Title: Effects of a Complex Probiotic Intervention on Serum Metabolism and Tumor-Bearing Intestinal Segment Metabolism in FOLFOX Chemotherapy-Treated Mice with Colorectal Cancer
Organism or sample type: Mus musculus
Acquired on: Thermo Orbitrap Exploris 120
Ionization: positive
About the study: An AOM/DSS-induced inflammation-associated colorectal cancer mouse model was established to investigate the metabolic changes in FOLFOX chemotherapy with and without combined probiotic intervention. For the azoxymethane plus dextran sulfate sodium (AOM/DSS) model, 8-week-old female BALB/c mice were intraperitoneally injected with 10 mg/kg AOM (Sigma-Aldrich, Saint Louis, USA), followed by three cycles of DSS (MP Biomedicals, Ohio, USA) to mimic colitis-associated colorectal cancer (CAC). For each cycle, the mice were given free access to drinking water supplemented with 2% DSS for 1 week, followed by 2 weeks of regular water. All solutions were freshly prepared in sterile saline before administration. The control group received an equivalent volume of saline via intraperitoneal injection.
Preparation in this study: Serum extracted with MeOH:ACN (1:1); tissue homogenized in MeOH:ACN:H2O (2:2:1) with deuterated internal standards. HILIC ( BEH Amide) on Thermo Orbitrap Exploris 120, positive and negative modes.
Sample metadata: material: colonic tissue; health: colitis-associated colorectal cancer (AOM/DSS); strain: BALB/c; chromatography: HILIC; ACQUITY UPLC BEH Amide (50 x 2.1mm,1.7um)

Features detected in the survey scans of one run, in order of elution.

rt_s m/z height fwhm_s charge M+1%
176 164.109 6.6e5 5 - -
176 433.248 5.5e5 3 - -
176 170.081 4.3e5 3 - -
176 184.003 3.9e5 5 - -
176 174.112 3.7e5 3 - -
176 180.102 3.3e5 3 - -
176 225.207 2.8e5 18 - -
176 276.180 3.2e6 3 - -
176 309.138 6.8e5 5 - -
176 188.128 6.5e5 6 - -
176 185.960 4.8e5 7 - -
176 168.025 2.9e5 5 - -
177 171.149 9.4e5 18 - -
177 161.128 7.7e5 4 - -
177 249.108 7.5e5 3 - -
178 226.105 3.2e6 3 - -
178 198.061 2.4e6 3 - -
178 214.039 2.4e6 3 - -
178 85.030 2.4e6 3 - -
178 145.049 1.7e6 3 - -
178 239.087 1.7e6 3 - -
178 246.145 1.5e6 3 - -
178 158.012 1.1e6 7 - -
178 199.145 9.8e5 3 - -
178 274.049 9.1e5 5 - -
178 286.114 7.9e5 3 - -
178 313.058 6.8e5 3 - -
178 220.043 6.8e5 3 - -
178 268.126 5.8e5 2 - -
178 287.117 4.2e5 4 - -
178 284.100 3.5e5 4 - -
178 570.456 2.3e5 3 - -
178 323.217 2.7e6 3 - -
178 305.207 2.7e6 3 - -
178 387.125 1.7e6 3 - -
178 85.028 1.3e6 3 - -
178 296.124 1.0e6 3 - -
178 237.181 8.7e5 7 - -
178 329.032 8.0e5 4 - -
178 255.065 6.8e5 3 - -
178 307.064 4.5e5 3 - -
178 347.192 4.4e5 3 - -
178 85.027 4.1e5 3 - -
178 290.182 3.2e5 3 - -
178 206.077 2.8e5 4 - -
179 134.117 1.0e6 6 - -
179 323.039 9.4e5 3 - -
179 331.208 3.2e5 9 - -
180 160.901 2.6e6 3 - -
180 75.055 2.7e5 5 - -
180 366.987 2.6e5 3 - -
180 140.047 3.4e6 6 - -
180 294.929 2.1e6 3 - -
180 183.005 1.4e6 3 - -
180 289.959 1.4e6 3 - -
180 193.980 1.0e6 2 - -
180 196.952 4.7e5 8 - -
180 120.966 3.5e5 2 - -
181 376.929 2.8e6 7 1 21
181 218.943 2.4e6 6 - -
181 180.871 2.1e6 7 - -
181 387.936 1.8e6 3 - -
181 392.906 1.5e6 5 1 12
181 474.906 1.3e6 5 1 18
181 438.033 1.3e6 2 - -
181 156.042 1.2e6 5 - -
181 139.914 8.6e5 9 - -
181 485.913 7.9e5 3 - -
181 193.998 7.8e5 3 - -
181 274.909 5.5e5 5 - -
181 389.934 4.8e5 2 - -
181 454.832 4.8e5 5 - -
181 112.896 4.2e5 6 - -
181 612.816 4.0e5 6 - -
181 208.014 3.7e5 5 - -
181 220.941 3.4e5 6 - -
181 193.961 3.3e5 3 - -
181 189.967 3.2e5 5 - -
181 94.925 2.4e5 5 - -
181 389.951 2.3e5 3 - -
182 434.867 3.2e6 3 - -
182 668.736 2.0e6 4 1 22
182 414.897 2.0e6 4 - -
182 768.701 1.5e6 4 1 31
182 512.874 1.4e6 3 - -
182 610.851 7.6e5 3 - -
182 490.883 6.9e5 5 - -
182 514.833 6.9e5 3 - -
182 572.882 6.8e5 5 1 29
182 166.951 6.7e5 5 - -
182 237.892 6.2e5 4 - -
182 534.805 6.0e5 4 - -
182 706.695 5.9e5 3 - -
182 416.855 5.7e5 3 - -
182 583.890 5.4e5 3 - -
182 514.872 5.2e5 3 - -
182 335.868 5.2e5 3 - -
182 320.876 5.1e5 3 - -
182 416.895 5.1e5 4 - -
182 552.809 3.9e5 3 - -
182 650.787 3.8e5 3 - -
182 334.919 3.6e5 4 - -
182 588.859 3.6e5 3 - -
182 670.860 3.5e5 3 - -
182 710.791 3.4e5 4 - -
182 614.812 3.1e5 5 - -
182 308.850 2.8e5 3 - -
182 824.778 3.3e6 3 - -
182 584.814 3.1e6 3 1 13
182 238.913 2.9e6 4 - -
182 962.681 2.8e6 3 - -
182 192.906 2.6e6 4 - -
182 960.691 2.2e6 3 - -
182 920.755 2.0e6 3 - -
182 318.878 1.9e6 4 - -
182 866.692 1.8e6 3 - -
182 964.662 1.7e6 3 - -
182 532.805 1.6e6 5 - -
182 388.860 1.5e6 4 - -
182 922.755 1.4e6 3 - -
182 334.873 1.3e6 4 - -
182 767.719 1.1e6 3 - -
182 835.681 1.1e6 3 1 69
182 608.718 1.1e6 4 - -
182 376.826 1.1e6 4 - -
182 632.786 1.0e6 3 - -
182 474.803 1.0e6 4 - -
182 140.936 1.0e6 5 - -
182 1060.656 9.6e5 3 - -
182 785.701 9.5e5 3 - -
182 966.645 9.5e5 3 - -
182 526.772 9.3e5 4 - -
182 787.687 9.2e5 3 - -
182 220.901 9.2e5 4 - -
182 806.654 9.1e5 4 1 41
182 804.672 9.1e5 3 - -
182 736.713 8.2e5 3 - -
182 816.710 8.1e5 3 - -
182 837.668 8.0e5 3 - -
182 865.700 7.9e5 3 - -
182 624.750 7.5e5 4 - -
182 122.924 7.4e5 5 - -
182 786.694 6.9e5 3 - -
182 885.667 6.7e5 3 - -
182 390.858 6.4e5 4 - -
182 432.851 6.1e5 4 - -
182 1064.618 6.0e5 3 - -
182 194.905 5.8e5 5 - -
182 572.784 5.8e5 3 - -
182 886.654 5.7e5 3 - -
182 490.833 5.6e5 3 - -
182 855.652 4.9e5 3 - -
182 722.728 4.9e5 3 - -
182 904.639 4.8e5 3 - -
182 572.761 4.3e5 4 - -
182 936.636 4.2e5 3 - -
182 735.715 4.1e5 3 - -
182 588.811 3.6e5 3 - -
182 1004.598 3.4e5 3 - -
182 362.904 3.4e5 3 - -
182 536.785 3.1e5 5 - -
182 712.790 3.1e5 4 - -
182 1066.603 2.6e5 3 - -
182 77.928 2.6e5 5 - -
182 985.626 2.6e5 3 - -
183 472.785 2.8e6 5 1 10
183 428.796 2.7e6 5 - -
183 630.782 2.3e6 5 - -
183 136.934 1.3e6 5 - -
183 728.759 1.0e6 4 - -
183 570.760 9.0e5 5 - -
183 280.865 6.7e5 3 - -
183 378.842 6.0e5 3 - -
183 294.879 5.8e5 4 - -
183 634.766 5.8e5 4 - -
183 610.720 5.1e5 4 - -
183 380.839 4.2e5 3 - -
183 512.741 4.1e5 5 - -
183 212.068 3.9e5 3 - -
183 730.740 3.7e5 5 - -
183 838.659 3.6e5 3 - -
183 968.625 3.3e5 3 - -
183 136.951 3.1e5 5 - -
183 282.862 3.1e5 3 - -
183 566.708 2.4e5 5 - -
183 432.792 2.3e5 5 - -
184 412.764 2.4e6 7 - -
184 274.852 1.8e6 6 - -
184 632.761 1.3e6 3 - -
184 374.809 1.2e6 6 - -
184 182.888 7.6e5 3 - -
184 510.741 7.4e5 5 - -
184 534.783 6.0e5 5 - -
184 276.850 5.8e5 5 - -
184 376.807 5.0e5 5 - -
184 572.739 4.7e5 3 - -
184 334.814 3.5e5 5 - -
184 574.742 2.3e5 5 - -
184 86.909 2.0e6 4 - -
184 474.764 1.1e6 5 - -
